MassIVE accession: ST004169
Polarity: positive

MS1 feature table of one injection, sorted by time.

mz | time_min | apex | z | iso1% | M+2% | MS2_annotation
90.055 | 7.66 | 2.2e7 | 1 | 4 | - |
83.061 | 7.66 | 5.7e6 | - | - | - |
559.158 | 7.66 | 1.0e6 | 1 | 24 | - |
104.071 | 7.69 | 2.7e6 | 1 | 5 | - |
118.086 | 7.72 | 5.4e6 | - | - | - |
116.107 | 7.75 | 1.9e6 | 1 | 8 | - |
270.064 | 7.79 | 1.9e6 | 1 | 15 | 4 | C8H16NO7S+
152.049 | 7.79 | 1.1e6 | - | - | - |
166.123 | 7.79 | 8.6e5 | 1 | 11 | - |
308.091 | 7.81 | 2.5e7 | - | - | - |
288.074 | 7.81 | 8.0e6 | 1 | 16 | 7 | C8H18NO8S+
156.077 | 7.81 | 3.5e6 | - | - | - |
106.050 | 7.81 | 3.3e6 | 1 | 4 | - | C3H7NO3 [M+H]+
310.097 | 7.81 | 8.5e5 | 1 | 28 | - |
76.040 | 7.81 | 8.3e5 | - | - | - |
237.159 | 7.84 | 1.4e6 | 1 | 13 | - | C13H21N2O2+
116.107 | 7.84 | 1.3e6 | - | - | - |
168.044 | 7.84 | 1.2e6 | - | - | - |
310.086 | 7.84 | 9.1e5 | 1 | 15 | - |
216.063 | 7.87 | 5.5e6 | 1 | 6 | - |
175.071 | 7.90 | 7.9e6 | 1 | 7 | - |
118.061 | 7.90 | 5.5e6 | 1 | 4 | - | C3H8N3O2+
309.094 | 7.90 | 2.9e6 | - | - | - |
252.107 | 7.90 | 2.8e6 | 1 | 18 | 7 | C9H18NO7+
309.087 | 7.90 | 1.2e6 | - | - | - |
83.061 | 7.93 | 5.9e6 | 1 | 6 | - |
84.045 | 7.93 | 3.2e6 | 1 | 11 | - |
234.097 | 7.93 | 1.0e6 | 1 | 16 | 7 | C9H16NO6+
113.108 | 7.93 | 8.5e5 | - | - | - |
102.055 | 7.96 | 2.4e6 | 1 | 8 | 5 |
435.127 | 7.96 | 1.4e6 | - | - | - |
148.054 | 7.96 | 8.5e5 | - | - | - |
130.050 | 7.99 | 2.7e7 | 1 | 8 | 3 | C5H8NO3+
159.076 | 7.99 | 1.4e7 | 1 | 7 | - | C6H11N2O3+
149.064 | 7.99 | 1.1e7 | 1 | 7 | 10 |
436.138 | 7.99 | 9.8e6 | 1 | 22 | 5 | C16H26N3O9S+
171.076 | 7.99 | 4.3e6 | 1 | 12 | 4 | C7H11N2O3+
177.100 | 7.99 | 2.0e6 | 1 | 9 | - |
131.047 | 7.99 | 1.8e6 | 1 | 9 | - |
113.071 | 7.99 | 1.0e6 | 1 | 6 | - |
116.071 | 7.99 | 8.1e5 | - | - | - |
176.103 | 8.02 | 2.2e7 | 1 | 11 | 1 | Citrulline, C6H13N3O3 [M+H]+
190.071 | 8.02 | 4.2e6 | 1 | 12 | - | N-acetyl-dl-glutamic acid, C7H11NO5 [M+H]+
148.067 | 8.06 | 8.9e5 | 1 | 12 | 91 |
148.060 | 8.09 | 1.2e8 | - | - | - | C5H10NO4+
184.073 | 8.09 | 6.9e7 | 1 | 6 | 1 | C5H15NO4P+
149.057 | 8.09 | 8.2e6 | 1 | 10 | - |
150.067 | 8.09 | 4.0e6 | - | - | - |
102.055 | 8.09 | 2.4e6 | - | - | - |
222.079 | 8.15 | 2.6e6 | 1 | 11 | 4 | C8H16NO4S+
176.164 | 8.15 | 9.7e5 | 1 | 11 | - |
83.061 | 8.18 | 5.1e6 | - | - | - |
202.071 | 8.18 | 1.3e6 | 1 | 14 | - | C8H12NO5+
664.115 | 8.18 | 8.3e5 | 1 | 24 | - |
212.095 | 8.21 | 8.5e6 | 1 | 8 | 4 | C7H18NO4S+
118.086 | 8.21 | 4.5e6 | - | - | - |
162.076 | 8.24 | 9.2e6 | 1 | 6 | 1 |
144.066 | 8.24 | 1.9e6 | 1 | 6 | - |
306.129 | 8.24 | 1.0e6 | 1 | 11 | - |
84.045 | 8.24 | 8.9e5 | - | - | - |
88.076 | 8.27 | 1.0e6 | - | - | - |
134.045 | 8.30 | 6.5e6 | 1 | 8 | - | C4H7NO4 [M+H]+
292.102 | 8.40 | 1.6e6 | 1 | 20 | 12 |
123.055 | 8.40 | 8.6e5 | - | - | - |
310.113 | 8.43 | 7.2e6 | 1 | 21 | 10 |
489.114 | 8.43 | 3.7e6 | 1 | 15 | 3 | Citicoline, C14H26N4O11P2 [M+H]+
333.140 | 8.46 | 3.3e6 | 1 | 14 | 2 | C12H21N4O7+
88.076 | 8.46 | 1.0e6 | 1 | 6 | - |
173.021 | 8.50 | 1.9e6 | 1 | 5 | - |
140.011 | 8.50 | 9.1e5 | - | - | - |
205.082 | 8.56 | 1.2e6 | 1 | 10 | 4 | Glutamylglycine, C7H12N2O5 [M+H]+
251.175 | 8.59 | 2.4e6 | 1 | 14 | 1 | C14H23N2O2+
325.043 | 8.63 | 2.4e6 | 1 | 10 | 2 |
176.066 | 8.63 | 2.2e6 | 1 | 8 | 1 | Guanidinosuccinate, C5H9N3O4 [M+H]+
90.092 | 8.63 | 8.7e5 | - | - | - |
83.061 | 8.66 | 4.7e6 | - | - | - |
104.107 | 8.66 | 2.8e6 | - | - | - |
428.036 | 8.72 | 1.2e7 | 1 | 12 | 2 |
277.139 | 8.78 | 7.3e6 | 1 | 14 | 4 |
608.088 | 8.78 | 1.2e6 | 1 | 27 | 12 |
83.061 | 8.82 | 4.0e6 | - | - | - |
142.026 | 8.88 | 7.1e6 | 1 | 2 | 1 |
104.104 | 8.88 | 2.8e6 | - | - | - |
233.149 | 8.88 | 1.0e6 | 1 | 14 | - |
104.107 | 8.91 | 3.7e8 | 1 | 0 | - |
105.110 | 8.91 | 2.1e7 | 1 | 2 | - |
74.097 | 8.91 | 1.8e6 | 1 | 9 | - |
295.149 | 8.94 | 5.5e6 | 1 | 19 | 6 | C11H23N2O7+
104.111 | 8.94 | 2.6e6 | - | - | - |
83.061 | 8.99 | 3.7e6 | - | - | - |
349.054 | 8.99 | 1.1e6 | 1 | 11 | - |
223.074 | 9.01 | 1.5e7 | 1 | 8 | 5 |
267.064 | 9.01 | 2.0e6 | 1 | 10 | - |
319.222 | 9.01 | 1.3e6 | 1 | 23 | 10 | C15H31N2O5+
88.076 | 9.01 | 1.1e6 | - | - | - |
392.111 | 9.15 | 1.5e6 | 1 | 15 | 5 | C14H22N3O8S+
324.059 | 9.15 | 9.7e5 | 1 | 11 | - |
83.061 | 9.27 | 2.4e6 | - | - | - |
447.067 | 9.31 | 1.0e6 | 1 | 12 | 3 |
100.112 | 9.41 | 1.1e6 | - | - | - | C6H14N+
90.092 | 9.44 | 1.4e6 | - | - | - |
88.076 | 9.55 | 1.1e6 | - | - | - |
203.150 | 9.58 | 9.8e6 | 1 | 8 | - | C8H19N4O2+
100.112 | 9.58 | 2.8e6 | - | - | - | C6H14N+
242.642 | 9.61 | 1.2e6 | 2 | 24 | - |
584.088 | 9.71 | 1.8e6 | 1 | 24 | 12 | C15H28N3O17P2+
422.035 | 9.71 | 1.0e6 | 1 | 10 | - |
405.009 | 9.71 | 9.5e5 | 1 | 11 | 3 | C9H15N2O12P2+
364.065 | 9.81 | 4.3e6 | 1 | 11 | 3 |
508.002 | 9.84 | 9.9e5 | 1 | 13 | 4 |
309.165 | 9.95 | 3.0e6 | 1 | 19 | 8 | fructosyl-lysine, C12H24N2O7 [M+H]+
130.159 | 9.95 | 7.9e5 | - | - | - |
744.081 | 10.01 | 1.4e6 | 1 | 25 | - |
123.055 | 10.01 | 9.7e5 | - | - | - |
132.102 | 10.01 | 8.2e5 | - | - | - | C6H14NO2+
88.076 | 10.04 | 1.2e6 | - | - | - |
118.086 | 10.14 | 4.3e6 | - | - | - |
123.055 | 10.14 | 9.1e5 | - | - | - |
157.170 | 10.21 | 1.5e7 | - | - | - | C9H21N2+
655.169 | 10.24 | 1.6e6 | 1 | 42 | 18 |
189.160 | 10.27 | 5.4e6 | 1 | 10 | - | C9H21N2O2+
83.061 | 10.27 | 3.7e6 | - | - | - |
88.076 | 10.31 | 1.1e6 | - | - | - |
130.159 | 10.31 | 7.8e5 | - | - | - |
158.173 | 10.34 | 1.5e6 | - | - | - |
83.061 | 10.51 | 5.6e6 | - | - | - |
191.139 | 10.51 | 1.4e6 | 1 | 7 | 2 |
613.159 | 10.54 | 2.9e7 | 1 | 45 | 19 |
657.148 | 10.54 | 9.1e5 | 1 | 48 | 24 |
83.061 | 10.57 | 5.2e6 | - | - | - |
307.083 | 10.57 | 1.3e6 | 2 | 33 | - |
133.097 | 10.61 | 1.8e7 | 1 | 0 | - | C5H13N2O2+
116.071 | 10.61 | 1.1e7 | 1 | 6 | 1 |
115.087 | 10.61 | 2.3e6 | 1 | 7 | - |
134.100 | 10.61 | 1.0e6 | 1 | 5 | - |
177.087 | 10.67 | 4.3e6 | 1 | 7 | - |
556.137 | 10.67 | 9.6e5 | 1 | 31 | 14 |
189.134 | 10.67 | 9.5e5 | 1 | 8 | - | C7H17N4O2+
130.159 | 10.67 | 8.4e5 | - | - | - |
90.092 | 10.97 | 7.9e5 | - | - | - |
123.055 | 11.04 | 9.7e5 | - | - | - |
137.071 | 11.14 | 1.7e6 | 1 | 8 | - |
88.076 | 11.17 | 1.2e6 | - | - | - |
90.092 | 11.40 | 8.5e5 | - | - | - |
83.061 | 11.43 | 3.9e6 | - | - | - |
464.081 | 11.43 | 3.0e6 | 1 | 22 | 7 | 2-[[9-[(2S,3S,4R,5R)-3,4-dihydroxy-5-(phosphonooxymethyl)oxolan-2-yl]purin-6-yl]amino]butanedioic acid, C14H18N5O11P [M+H]+
246.181 | 11.53 | 1.4e7 | 1 | 11 | 1 |
131.090 | 11.53 | 1.3e6 | - | - | - |
129.102 | 11.53 | 9.1e5 | - | - | - |
118.086 | 11.56 | 4.2e6 | - | - | - |
147.113 | 11.65 | 1.4e8 | 1 | 7 | - |
130.086 | 11.65 | 5.0e7 | 1 | 0 | - |
191.102 | 11.65 | 1.3e7 | 1 | 7 | 1 | C7H15N2O4+
212.095 | 11.65 | 1.1e7 | 1 | 8 | 4 | C7H18NO4S+
83.061 | 11.65 | 5.1e6 | 1 | 5 | - |
84.081 | 11.65 | 3.3e6 | 1 | 8 | - |
129.102 | 11.65 | 2.1e6 | 1 | 7 | - |
118.086 | 11.68 | 4.2e6 | - | - | - |
358.200 | 11.68 | 3.6e6 | 1 | 18 | 4 |
131.090 | 11.68 | 3.1e6 | 1 | 3 | - |
148.110 | 11.68 | 1.0e6 | - | - | - |
88.076 | 11.76 | 1.1e6 | - | - | - |
118.086 | 11.86 | 4.2e6 | - | - | - |
118.086 | 11.96 | 3.9e6 | - | - | - |
175.119 | 12.10 | 6.4e6 | 1 | 8 | - | Arginine, C6H14N4O2 [M+H]+
88.076 | 12.20 | 1.2e6 | - | - | - |
88.076 | 12.94 | 1.2e6 | - | - | - |
83.061 | 13.11 | 1.6e6 | - | - | - |
88.076 | 13.28 | 1.2e6 | - | - | - | C4H10NO+
90.092 | 13.28 | 8.7e5 | - | - | - |
83.061 | 13.69 | 2.0e6 | - | - | - |
88.076 | 13.79 | 1.3e6 | - | - | - |
118.086 | 13.83 | 4.1e6 | - | - | - |
83.061 | 14.16 | 1.8e6 | - | - | - |
88.076 | 14.16 | 1.3e6 | - | - | - |
114.092 | 14.20 | 8.0e5 | - | - | - | C6H12NO+
83.061 | 14.70 | 1.8e6 | - | - | - |
88.076 | 14.77 | 1.3e6 | - | - | - |
90.092 | 14.77 | 8.8e5 | - | - | - |
83.061 | 14.98 | 1.6e6 | - | - | - |
118.086 | 15.32 | 3.9e6 | - | - | - |
88.076 | 15.32 | 1.3e6 | - | - | - |
130.159 | 15.52 | 1.5e6 | - | - | - |
128.953 | 15.55 | 5.6e7 | 1 | 1 | 1 |
83.061 | 15.55 | 3.1e6 | - | - | - |
168.946 | 15.58 | 7.2e6 | 1 | 1 | 1 |
105.043 | 15.58 | 6.1e6 | 1 | 5 | - |
234.917 | 15.58 | 5.1e6 | 1 | 3 | 1 |
274.910 | 15.58 | 3.5e6 | 1 | 2 | 1 |
208.938 | 15.58 | 1.8e6 | - | - | - |
106.972 | 15.58 | 1.8e6 | - | - | - |
296.918 | 15.58 | 1.6e6 | 1 | 3 | 2 |
318.900 | 15.58 | 1.2e6 | 1 | 5 | - |
340.881 | 15.58 | 1.2e6 | 1 | 4 | 2 |
274.936 | 15.58 | 1.0e6 | 1 | 3 | - |
252.928 | 15.58 | 9.7e5 | - | - | - |
90.092 | 15.58 | 9.3e5 | - | - | - |
147.998 | 15.58 | 9.1e5 | 1 | 5 | - |
380.900 | 15.58 | 8.3e5 | 1 | 5 | - |
88.076 | 15.76 | 1.2e6 | - | - | - |
144.927 | 15.86 | 4.0e6 | - | - | - |
94.930 | 15.86 | 2.2e6 | - | - | - |
78.956 | 15.86 | 1.6e6 | - | - | - |
160.901 | 15.93 | 9.4e6 | 1 | 1 | 15 |
216.868 | 15.93 | 1.3e6 | - | - | - |
298.813 | 15.96 | 1.2e6 | - | - | - |
83.061 | 15.99 | 3.0e6 | - | - | - |
130.159 | 15.99 | 1.1e6 | - | - | - |
94.930 | 16.02 | 2.3e7 | - | - | - |
96.928 | 16.02 | 3.5e6 | - | - | - |
232.841 | 16.02 | 3.1e6 | 1 | 2 | 32 |
276.831 | 16.02 | 3.0e6 | 1 | 3 | 28 |
79.990 | 16.02 | 2.4e6 | 1 | 2 | 11 |
338.831 | 16.02 | 2.2e6 | 1 | 4 | 26 |
138.919 | 16.02 | 2.1e6 | - | - | - |
638.700 | 16.02 | 1.5e6 | 1 | 8 | 50 |
438.788 | 16.02 | 1.4e6 | 1 | 6 | 36 |
538.744 | 16.02 | 1.3e6 | 1 | 4 | 39 |
370.753 | 16.02 | 1.3e6 | - | - | - |
414.743 | 16.02 | 8.3e5 | 1 | 5 | 40 |
176.875 | 16.06 | 5.9e7 | 1 | 1 | 23 |
314.787 | 16.06 | 4.5e6 | 1 | 3 | 38 |
376.787 | 16.06 | 2.5e6 | 1 | 4 | 34 |
79.990 | 16.06 | 2.3e6 | 1 | 3 | 12 |
476.743 | 16.06 | 1.3e6 | 1 | 6 | 44 |
180.871 | 16.06 | 9.4e5 | - | - | - |
250.051 | 16.06 | 9.2e5 | 1 | 8 | - | C7H17KNO4S+
94.930 | 16.27 | 1.9e7 | - | - | - |
88.076 | 16.38 | 1.2e6 | - | - | - | C4H10NO+
144.982 | 16.66 | 9.6e5 | 1 | 5 | - |
114.092 | 16.88 | 8.2e5 | - | - | - | C6H12NO+
88.076 | 16.95 | 1.3e6 | - | - | - |
118.086 | 17.16 | 3.6e6 | - | - | - |
88.076 | 17.44 | 1.2e6 | - | - | - |
83.061 | 17.48 | 1.2e6 | - | - | - |
118.086 | 17.65 | 3.7e6 | - | - | - |
88.076 | 18.07 | 1.3e6 | - | - | - |
74.097 | 18.07 | 7.8e5 | - | - | - |
88.076 | 18.35 | 1.2e6 | - | - | - |
88.076 | 18.74 | 1.3e6 | - | - | - |
118.086 | 18.85 | 3.2e6 | - | - | - |
118.086 | 19.62 | 3.2e6 | - | - | - |
83.061 | 19.79 | 1.1e6 | - | - | - |
88.076 | 19.86 | 1.2e6 | - | - | - |
83.061 | 19.90 | 1.1e6 | - | - | - |
118.086 | 20.08 | 2.9e6 | - | - | - |
88.076 | 20.08 | 1.1e6 | - | - | - |
83.061 | 20.60 | 9.5e5 | - | - | - |
88.076 | 20.77 | 1.0e6 | - | - | - |
118.086 | 21.02 | 2.5e6 | - | - | - |
88.076 | 21.48 | 1.0e6 | - | - | - |
88.076 | 21.91 | 1.0e6 | - | - | - |
88.076 | 22.47 | 8.8e5 | - | - | - |
118.086 | 22.76 | 1.7e6 | - | - | - |
114.092 | 22.96 | 8.0e5 | - | - | - | C6H12NO+
199.144 | 22.96 | 8.0e5 | 1 | 11 | - | C10H19N2O2+
172.133 | 22.96 | 7.7e5 | 1 | 10 | - | C9H18NO2+
130.159 | 22.99 | 2.3e6 | 1 | 9 | - | C8H20N+
74.097 | 22.99 | 9.0e5 | - | - | - |
90.092 | 23.06 | 1.0e6 | - | - | - |
122.097 | 23.16 | 2.4e6 | 1 | 10 | - |
83.061 | 23.19 | 2.4e6 | - | - | - |
88.076 | 23.19 | 1.5e6 | 1 | 5 | - |
83.061 | 23.29 | 2.7e6 | - | - | - |
88.076 | 23.52 | 1.3e6 | - | - | - |
118.086 | 23.65 | 1.0e6 | - | - | - |
83.061 | 23.71 | 4.0e6 | 1 | 5 | - |
83.061 | 24.04 | 4.1e6 | - | - | - |
83.061 | 24.43 | 4.1e6 | 1 | 6 | - |
88.076 | 24.43 | 1.1e6 | - | - | - |
83.061 | 24.49 | 4.2e6 | 1 | 6 | - |
122.081 | 24.59 | 8.1e5 | - | - | - |
118.086 | 24.63 | 1.1e6 | - | - | - |
118.086 | 24.79 | 1.1e6 | - | - | - |
83.061 | 24.95 | 4.4e6 | 1 | 5 | - |
83.061 | 25.21 | 3.8e6 | 1 | 6 | - |
122.081 | 25.24 | 7.9e5 | - | - | - |
122.081 | 25.47 | 7.8e5 | - | - | - |
83.061 | 25.57 | 3.7e6 | 1 | 6 | - |
118.086 | 25.61 | 1.4e6 | - | - | - |
81.045 | 25.61 | 1.2e6 | - | - | - |
122.081 | 26.03 | 7.8e5 | - | - | - |
81.045 | 26.26 | 1.2e6 | - | - | - |
83.061 | 26.32 | 4.2e6 | - | - | - |
122.081 | 26.39 | 7.7e5 | - | - | - |
95.061 | 26.52 | 7.9e5 | - | - | - | C5H7N2+
118.086 | 26.78 | 2.8e6 | - | - | - |
122.081 | 26.85 | 8.0e5 | - | - | - |
95.061 | 26.85 | 7.9e5 | - | - | - |
81.045 | 27.01 | 1.2e6 | - | - | - |
122.081 | 27.04 | 7.8e5 | - | - | - |
95.061 | 27.04 | 7.7e5 | - | - | - | C5H7N2+
95.061 | 27.24 | 8.1e5 | - | - | - | C5H7N2+
118.086 | 27.27 | 3.4e6 | - | - | - |
83.061 | 27.41 | 4.1e6 | 1 | 6 | - |
122.081 | 27.57 | 9.1e5 | - | - | - |
130.159 | 27.67 | 4.1e6 | 1 | 0 | - |
83.061 | 27.67 | 3.5e6 | - | - | - |
95.061 | 27.77 | 8.0e5 | - | - | - | C5H7N2+
